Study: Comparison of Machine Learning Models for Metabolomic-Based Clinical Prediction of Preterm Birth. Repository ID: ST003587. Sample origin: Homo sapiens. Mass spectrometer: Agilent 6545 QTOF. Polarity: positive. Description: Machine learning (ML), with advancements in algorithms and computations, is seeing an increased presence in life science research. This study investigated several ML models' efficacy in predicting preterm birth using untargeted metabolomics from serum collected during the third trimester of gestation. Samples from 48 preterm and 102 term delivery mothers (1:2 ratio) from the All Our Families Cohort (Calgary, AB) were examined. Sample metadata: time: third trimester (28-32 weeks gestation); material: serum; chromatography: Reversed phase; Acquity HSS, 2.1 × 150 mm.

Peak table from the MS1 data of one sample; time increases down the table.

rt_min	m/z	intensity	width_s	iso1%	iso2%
9.51	483.804	1.3e3	12	36	-
9.51	215.582	6.6e2	4	-	-
9.51	317.172	1.6e3	4	-	-
9.51	372.109	1.0e3	4	-	-
9.51	310.156	7.8e2	4	-	-
9.52	332.138	4.0e3	4	17	32
9.52	713.240	1.9e3	3	33	-
9.52	350.127	1.0e3	4	-	-
9.52	177.080	8.1e2	3	-	-
9.52	481.326	7.4e2	12	-	-
9.52	693.255	6.0e2	3	-	-
9.52	502.291	5.5e2	3	-	-
9.53	483.303	2.9e3	12	-	-
9.53	715.238	2.6e3	3	33	42
9.53	341.208	6.4e2	5	-	-
9.53	239.127	5.0e2	3	-	-
9.53	391.191	8.0e2	5	-	-
9.54	279.156	2.2e3	4	-	-
9.55	288.633	6.2e2	5	-	-
9.55	480.825	1.4e3	12	-	-
9.55	423.198	7.6e2	11	-	-
9.56	209.153	1.1e3	4	-	-
9.56	504.306	7.8e2	5	-	-
9.56	393.187	5.8e2	6	-	-
9.56	482.323	1.4e3	5	-	-
9.56	236.640	8.3e2	4	33	-
9.56	200.201	7.2e2	4	-	-
9.56	333.203	6.2e2	11	-	-
9.56	325.162	5.1e2	7	-	-
9.58	616.461	9.0e2	10	39	-
9.58	461.289	3.2e3	11	50	-
9.58	644.402	5.7e2	15	-	-
9.59	566.321	2.1e3	5	29	-
9.59	373.197	8.5e2	4	-	-
9.59	383.166	6.7e2	4	-	-
9.59	568.337	6.6e2	4	-	-
9.59	291.647	1.4e3	5	36	-
9.59	377.192	7.0e2	5	-	-
9.60	458.812	1.7e3	11	53	-
9.60	622.389	9.5e2	11	67	-
